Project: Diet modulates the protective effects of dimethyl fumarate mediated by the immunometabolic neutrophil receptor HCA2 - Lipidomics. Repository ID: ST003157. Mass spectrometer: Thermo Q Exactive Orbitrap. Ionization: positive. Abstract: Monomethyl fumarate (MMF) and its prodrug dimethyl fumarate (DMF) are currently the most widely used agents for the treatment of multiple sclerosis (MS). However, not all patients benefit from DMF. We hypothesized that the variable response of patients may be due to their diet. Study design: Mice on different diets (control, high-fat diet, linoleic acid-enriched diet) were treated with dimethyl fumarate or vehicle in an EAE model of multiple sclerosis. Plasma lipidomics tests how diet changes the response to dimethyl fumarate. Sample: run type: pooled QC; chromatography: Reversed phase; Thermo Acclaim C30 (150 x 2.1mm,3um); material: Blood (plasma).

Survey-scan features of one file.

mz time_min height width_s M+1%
2763.5764 11.14 6.4e6 16 78
1572.4078 11.14 6.4e6 16 101
2762.0680 11.14 4.2e6 13 139
787.4846 11.14 4.0e6 19 -
393.0425 11.14 3.2e6 16 44
393.2935 11.14 3.0e6 16 -
2367.7682 11.14 2.2e6 16 230
2377.2598 11.14 1.8e6 15 188
269.9178 11.14 1.4e6 13 -
269.8465 11.14 1.3e6 16 -
1975.9766 11.18 7.5e6 19 207
2774.0727 11.18 7.4e6 13 77
2773.5605 11.18 6.1e6 13 -
1599.6496 11.18 5.6e6 15 -
786.4606 11.18 4.0e6 22 -
2361.2809 11.18 3.7e6 15 -
786.7632 11.18 2.6e6 19 -
2379.2556 11.18 1.9e6 16 -
1975.4672 11.18 1.7e6 22 -
264.5827 11.18 1.7e6 13 -
1985.4736 11.18 1.5e6 16 -
264.6383 11.18 1.3e6 16 -
1986.9694 11.24 9.2e6 12 207
1583.1835 11.24 8.6e6 22 213
1190.3929 11.24 5.7e6 22 148
2776.5632 11.24 2.9e6 19 -
264.5269 11.24 2.1e6 13 -
2368.2671 11.24 2.0e6 16 251
1985.9650 11.24 1.7e6 13 -
818.6029 11.30 1.1e7 32 51
1979.4581 11.30 4.9e6 10 -
2021.9672 11.30 4.5e6 10 -
798.0891 11.30 2.8e6 26 -
1968.4837 11.30 2.6e6 22 -
1560.1955 11.30 2.6e6 17 92
1607.6774 11.30 2.5e6 13 102
2366.7563 11.30 1.6e6 15 -
1587.6610 11.30 1.3e6 10 -
1201.3805 11.34 1.2e7 20 136
1576.1250 11.34 6.1e6 10 126
